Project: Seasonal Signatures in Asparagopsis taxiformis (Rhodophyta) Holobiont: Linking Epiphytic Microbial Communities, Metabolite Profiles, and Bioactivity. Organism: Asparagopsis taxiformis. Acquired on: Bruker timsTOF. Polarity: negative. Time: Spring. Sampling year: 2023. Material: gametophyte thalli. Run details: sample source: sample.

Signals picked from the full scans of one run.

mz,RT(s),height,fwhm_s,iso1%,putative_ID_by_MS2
530.5733,345,2.0e5,8,8,
528.5753,345,1.0e5,8,8,
534.5693,345,9.0e4,8,9,
526.5773,345,2.0e4,8,-,
664.4925,345,1.0e4,9,-,
666.4911,345,7.9e3,9,-,
662.4943,345,7.5e3,9,-,
250.7539,345,4.9e3,8,-,
540.5801,346,2.1e5,7,5,
538.5822,346,1.4e5,7,6,
536.5830,346,3.6e4,10,-,
544.5764,346,3.0e4,9,-,
460.6541,346,7.9e3,7,-,
458.6561,346,7.2e3,9,-,
228.8134,348,6.1e3,237,-,
510.6683,348,5.3e3,7,-,
468.6576,350,4.7e4,9,8,
566.7311,350,2.8e4,6,15,
564.7329,350,2.1e4,6,14,
624.6485,350,1.8e4,22,35,
464.6624,350,9.9e3,9,-,
448.6539,350,8.1e3,11,-,
472.6537,350,7.4e3,9,-,
628.6447,350,6.3e3,21,-,
562.7348,350,5.5e3,5,-,
570.7278,350,5.4e3,5,-,
466.6600,352,3.4e4,9,8,
576.6808,352,8.1e3,7,27,
446.6557,352,7.2e3,12,-,
574.6834,352,5.7e3,7,39,
623.6521,352,5.1e3,21,-,
384.0313,354,4.8e3,7,-,
518.6423,355,1.4e4,8,-,
514.6459,356,4.2e4,8,8,
512.6481,356,1.4e4,8,-,
602.4965,356,6.2e3,7,-,
646.6024,356,5.0e3,8,-,
600.4977,357,9.2e3,6,-,
598.4998,357,7.4e3,6,-,
421.1617,361,4.9e3,9,-,
195.1390,362,3.7e4,6,14,
239.1290,362,1.1e4,6,16,
714.5272,362,4.8e3,16,-,
405.1666,365,4.2e4,10,23,
373.1404,365,3.4e4,8,20,
528.7418,365,4.8e3,7,-,
526.7437,365,4.7e3,7,-,
646.4853,366,1.3e4,7,-,
648.4835,366,1.2e4,7,-,
259.1917,366,1.1e4,32,18,
644.4871,366,6.8e3,7,-,
618.6652,366,6.6e3,8,-,
650.4814,366,6.4e3,7,-,
620.6611,366,5.0e3,9,-,
218.9313,366,4.9e3,9,-,
622.6562,368,6.8e3,12,-,
277.1810,369,3.3e5,6,18,
412.6680,369,7.2e3,8,-,
414.6660,369,5.1e3,8,-,
618.4904,371,1.5e4,9,-,
620.4886,371,1.4e4,9,-,
616.4929,371,8.0e3,9,-,
622.4868,371,6.5e3,9,-,
698.4978,371,5.7e3,8,-,
400.7490,371,5.5e3,8,-,
700.4965,371,5.0e3,6,-,
402.7470,371,4.9e3,9,-,
460.6710,372,2.9e5,8,7,
458.6730,372,1.8e5,8,7,
464.6665,372,4.8e4,8,8,
456.6751,372,4.5e4,8,-,
316.8315,372,3.7e4,8,-,
318.8294,372,2.0e4,8,-,
534.7077,372,2.0e4,8,-,
314.8335,372,1.9e4,8,-,
532.7098,372,1.4e4,8,-,
536.7056,372,1.4e4,8,-,
572.5027,372,1.3e4,11,-,
298.8207,372,1.1e4,8,-,
570.5051,372,1.0e4,11,-,
574.5005,372,9.9e3,11,-,
474.6865,372,9.8e3,8,-,
520.6924,372,8.7e3,8,-,
300.8186,372,6.7e3,8,-,
476.6848,372,6.5e3,8,-,
522.6894,372,6.5e3,8,-,
472.6888,372,6.0e3,8,-,
252.8331,372,5.9e3,8,-,
518.6940,372,5.2e3,8,-,
296.8229,372,5.0e3,8,-,
568.5058,372,4.9e3,9,-,
206.1549,374,5.2e3,8,-,
590.6963,374,5.1e3,9,-,
326.9064,377,3.2e5,9,10,
324.9084,377,1.6e5,9,9,
235.1216,377,1.4e4,6,-,
221.1547,377,1.2e4,6,-,
646.6394,377,6.4e3,6,-,
634.4994,377,6.2e3,6,-,
638.4959,377,6.0e3,8,-,
644.6411,377,5.9e3,6,-,
564.7156,377,4.9e3,5,-,
636.4972,378,7.5e3,6,-,
223.0284,381,8.4e3,7,21,
776.4088,383,3.1e4,6,12,
774.4103,383,2.0e4,6,11,
232.0442,383,1.9e4,6,14,
780.4045,383,1.9e4,6,-,
772.4118,383,7.0e3,6,-,
782.4027,384,6.0e3,7,-,
354.9012,388,8.5e3,11,-,
457.0804,388,6.5e3,8,-,
455.0822,388,6.1e3,8,-,
403.1511,389,3.9e4,10,24,
435.1773,389,1.8e4,10,25,
579.6541,389,1.5e4,6,-,
577.6565,389,1.0e4,6,-,
581.6517,389,9.2e3,7,-,
445.1620,389,7.6e3,7,28,
764.4265,389,5.1e3,7,-,
638.5131,389,4.9e3,7,-,
762.4292,389,4.8e3,7,-,
762.5054,391,1.9e4,7,-,
764.5032,391,1.8e4,7,-,
760.5072,391,1.4e4,7,-,
522.7447,391,1.4e4,7,-,
520.7472,391,1.2e4,7,-,
218.9300,391,9.6e3,7,-,
362.9100,391,9.0e3,6,-,
766.5016,391,8.6e3,6,-,
602.6706,391,8.4e3,6,-,
524.7426,391,7.1e3,6,-,
360.9124,391,7.0e3,6,-,
426.8047,391,5.8e3,6,-,
604.6690,391,5.7e3,6,-,
600.6719,391,5.1e3,6,-,
586.6397,391,4.8e3,6,-,
220.9280,393,8.5e3,6,-,
480.6576,393,6.6e3,7,-,
478.6598,393,5.7e3,7,-,
806.4535,393,4.9e3,5,-,
481.6651,393,4.9e3,5,-,
356.8261,394,8.5e3,7,-,
532.6924,394,6.2e3,7,-,
358.8244,394,4.9e3,7,-,
328.9219,399,2.3e5,17,10,
326.9239,399,1.2e5,17,10,
445.1864,399,6.5e4,6,27,
216.8330,399,2.3e4,151,-,
274.8212,399,1.1e4,27,-,
456.6933,399,7.0e3,6,-,
265.1082,399,5.8e3,8,-,
458.6901,399,4.8e3,5,-,
454.6956,399,4.7e3,6,-,
276.8192,400,1.0e4,25,-,
265.1479,401,5.7e3,7,-,
812.4647,403,5.1e3,9,-,
408.8301,404,6.8e3,15,-,
406.8323,405,6.3e3,15,-,
598.2404,405,5.9e3,9,39,
356.9167,406,7.2e3,15,-,
291.2002,406,5.0e3,13,-,
211.1340,408,7.0e4,7,14,C12H19O3-
167.1442,408,2.0e4,7,-,
154.0637,408,1.2e4,7,-,
526.7358,410,8.1e4,8,12,
524.7379,410,5.6e4,8,11,
606.6621,410,2.7e4,8,13,
604.6638,410,1.5e4,8,-,
522.7401,410,1.4e4,8,-,
610.6579,410,1.3e4,8,-,
530.7320,410,1.3e4,8,-,
654.6484,410,1.3e4,10,14,
652.6496,410,8.4e3,10,-,
364.8853,410,7.4e3,8,-,
292.7644,410,4.9e3,47,-,
688.4962,412,1.1e4,6,-,
690.4943,412,9.8e3,6,-,
692.4928,412,5.1e3,6,-,
686.4978,412,5.0e3,8,-,
359.1865,413,5.0e3,7,-,
311.1689,414,1.3e4,9,-,
433.2598,414,1.1e4,9,29,
286.8387,414,6.9e3,6,-,
258.8439,414,6.2e3,9,-,
294.7624,414,5.4e3,40,-,
208.8292,417,7.9e3,56,-,
538.5818,418,1.8e4,7,-,
540.5798,418,1.6e4,7,-,
206.8312,418,8.6e3,60,-,
536.5833,418,8.3e3,7,-,
542.5777,418,8.2e3,7,-,
212.8380,418,6.1e3,44,-,
601.7867,418,5.0e3,4,-,
542.7309,419,6.1e3,9,-,
287.2231,419,6.1e3,52,22,
532.6919,422,3.9e4,7,12,
530.6938,422,2.6e4,7,12,
199.1702,422,2.0e4,9,-,
342.9374,422,1.2e4,13,11,
536.6877,422,8.0e3,6,-,
344.8279,422,7.8e3,7,-,
356.8262,422,6.7e3,7,-,
340.9395,422,6.6e3,13,-,
528.6961,422,6.1e3,9,-,
658.5880,422,5.5e3,7,-,
470.7241,427,5.3e3,9,-,
325.1845,429,1.4e4,10,19,
618.4902,431,4.8e4,8,-,
616.4924,431,3.8e4,8,-,
620.4882,431,3.6e4,8,-,
380.7447,431,2.0e4,8,-,
378.7469,431,1.9e4,8,-,
622.4858,431,1.6e4,8,-,
614.4945,431,1.5e4,8,-,
382.7429,431,7.3e3,8,-,
376.7490,431,7.1e3,7,-,
692.5266,431,6.4e3,8,-,
343.1918,435,3.1e4,9,26,
421.2265,435,3.0e4,7,24,
418.6609,436,1.3e5,16,3,
466.6471,436,1.2e5,15,3,
464.6492,436,5.9e4,15,4,
416.6629,436,4.2e4,17,4,
422.6568,436,3.9e4,17,-,
290.8163,436,2.1e4,12,-,
292.8142,436,2.1e4,12,-,
512.6355,436,1.9e4,15,-,
720.4561,436,1.9e4,13,-,
284.7419,436,1.8e4,46,-,
288.7379,436,1.8e4,34,-,
514.6332,436,1.7e4,15,-,
218.8310,436,1.7e4,67,-,
214.8352,436,1.4e4,92,-,
544.5579,436,1.4e4,12,-,
505.2559,436,1.1e4,9,29,
243.8439,436,1.0e4,16,-,
670.4721,436,9.8e3,12,-,
718.4582,436,9.8e3,13,-,
244.8281,436,9.5e3,16,-,
628.4796,436,8.0e3,10,-,
473.2289,436,6.3e3,9,-,
245.8419,436,5.0e3,16,-,
380.7142,438,1.4e5,14,-,
332.7281,438,8.8e4,13,-,
334.7260,438,8.6e4,13,-,
286.7399,438,3.5e4,46,-,
672.4701,438,2.9e4,12,-,
674.4680,438,2.7e4,12,-,
546.5556,438,1.4e4,12,-,
626.4817,438,1.2e4,9,-,
592.5438,438,1.2e4,12,-,
722.4541,438,9.0e3,13,-,
624.4843,438,8.4e3,14,-,
676.4661,438,8.4e3,12,-,
289.8324,438,6.3e3,14,-,
590.5459,438,6.1e3,10,-,
291.8302,438,6.0e3,14,-,
594.5419,438,5.9e3,12,-,
542.5599,438,5.4e3,12,-,
242.8299,438,4.9e3,17,-,
548.5536,438,4.8e3,12,-,
686.5712,440,9.7e3,7,-,
684.5732,440,8.4e3,7,-,
688.5690,440,7.1e3,9,-,
241.8459,440,5.2e3,16,-,
604.6466,442,3.0e4,12,12,
602.6486,442,1.5e4,14,-,
608.6425,442,1.4e4,12,-,
225.1859,444,4.9e3,7,-,
339.2002,445,1.1e4,10,22,
188.9395,449,8.2e3,167,-,
213.1862,450,4.7e3,7,-,
696.5186,452,5.5e3,40,-,
698.5167,452,4.8e3,40,-,
473.2827,459,2.5e4,5,30,
297.2440,459,4.7e3,12,-,
299.2019,465,1.5e4,7,21,
289.0094,468,2.2e4,7,13,
233.1547,472,2.3e4,6,18,
239.2018,472,8.2e3,9,-,
600.7545,472,4.9e3,6,-,
255.2332,473,4.3e4,11,17,
424.8887,473,6.1e3,6,-,
590.6671,475,3.3e4,7,14,
588.6687,475,1.6e4,7,-,
594.6631,475,1.6e4,7,-,
227.2019,479,1.4e5,8,16,
594.5634,479,6.3e3,6,-,
592.5658,479,6.1e3,6,-,
162.8409,481,8.3e3,9,-,
638.5132,482,6.4e4,6,9,
636.5153,482,4.7e4,6,10,
634.5173,482,1.9e4,6,11,
642.5095,482,1.8e4,6,-,
160.8431,482,1.6e4,10,-,
240.7517,482,1.2e4,9,-,
684.5010,482,1.1e4,7,-,
686.4987,482,1.1e4,7,-,
238.7537,482,1.1e4,9,-,
158.8450,482,9.1e3,9,-,
286.7399,482,6.9e3,10,-,
558.6042,482,6.5e3,7,-,
560.6025,482,6.2e3,7,-,
682.5029,482,5.7e3,7,-,
688.4976,482,5.5e3,7,-,
574.6002,482,5.4e3,9,-,
576.5981,482,5.2e3,9,-,
627.2966,484,1.2e4,7,40,
409.2609,487,1.5e4,7,23,
395.2441,487,6.1e3,5,-,
250.1454,487,5.9e3,5,-,
349.2388,487,5.8e3,5,-,
543.3458,489,8.1e3,7,37,
489.1823,493,5.6e3,10,27,
451.2070,493,5.5e3,10,-,
453.2048,493,5.4e3,9,30,
205.1599,496,2.1e5,6,16,
722.5705,496,5.2e3,6,-,
253.2176,499,1.4e5,7,18,
505.3534,499,6.0e3,7,-,
291.1969,502,2.2e4,7,-,
126.9050,504,8.4e5,16,-,
535.1696,504,4.0e4,9,23,
499.1929,504,2.3e4,9,26,
559.2144,504,2.2e4,9,29,
172.9106,504,1.9e4,9,-,
545.1983,504,1.2e4,9,24,
281.2488,504,1.1e4,17,22,
186.9263,504,9.0e3,9,-,
581.1174,504,8.2e3,9,-,
579.1190,504,6.8e3,9,26,
627.1047,504,5.4e3,9,-,
241.2174,508,1.2e5,7,17,
414.9063,511,4.4e4,7,11,
768.9537,511,1.4e4,6,32,
766.9570,511,8.0e3,6,-,
772.9487,511,5.4e3,6,-,
279.2332,512,8.1e4,7,21,
353.3063,512,2.4e4,8,23,
301.2176,512,1.5e4,12,24,
342.2657,512,6.3e3,9,-,
531.2246,515,4.8e3,15,35,
439.3066,521,1.5e4,10,28,
593.2441,522,6.7e3,7,26,
533.2228,522,5.7e3,17,-,
307.1957,525,5.2e3,32,-,
267.2332,526,3.5e4,10,22,
352.3222,526,1.8e4,5,23,
412.3434,526,1.6e4,5,25,
306.1997,526,1.4e4,35,-,
351.2908,526,1.3e4,8,24,
356.2805,528,8.3e3,7,-,
355.0568,528,5.6e3,22,-,
683.0949,528,4.8e3,7,-,
690.2834,530,1.1e4,48,-,
350.3065,530,5.3e3,15,-,
538.9592,533,5.8e3,7,-,
571.3773,535,7.4e3,11,37,
255.2332,537,1.5e6,7,17,
585.5283,537,2.2e4,7,43,
345.0722,537,7.3e3,9,-,
658.2777,537,4.8e3,21,32,
672.2934,538,4.8e3,22,38,
228.8333,541,1.5e4,10,-,
355.3221,541,1.0e4,7,-,
226.8352,541,8.4e3,10,-,
230.8312,543,8.2e3,10,-,
477.3584,545,1.0e4,6,-,
701.3276,545,7.9e3,35,-,
303.2333,547,1.8e4,9,20,
281.2490,550,5.4e5,8,21,
655.4219,550,9.4e4,7,42,C39H59O8-
691.3984,550,2.2e4,7,40,
611.5442,550,9.7e3,8,45,
331.0569,550,8.4e3,8,-,
295.2645,552,1.6e4,12,20,
496.3644,552,1.0e4,9,-,
442.2965,554,1.2e4,7,-,
695.3122,555,5.7e5,5,38,
681.2966,555,1.7e5,7,36,
663.1438,555,1.1e4,5,-,
665.1414,555,8.6e3,5,-,
447.1345,555,8.2e3,7,-,
661.1467,555,7.4e3,5,-,
270.2523,557,1.8e4,18,-,
671.2681,557,1.4e4,7,40,
468.2890,557,1.0e4,57,-,
415.3066,559,5.3e4,7,30,
401.2908,559,1.3e4,7,-,
446.2416,559,5.7e3,50,-,
408.2678,561,3.2e4,59,-,
172.9106,563,2.3e4,9,-,
516.2112,563,8.8e3,5,-,
480.2349,563,6.0e3,7,-,
467.2868,564,3.2e4,56,-,
494.3487,564,1.2e4,9,-,
186.9262,564,5.2e3,7,-,
407.2656,566,1.1e5,59,-,
269.2490,566,9.3e4,18,-,
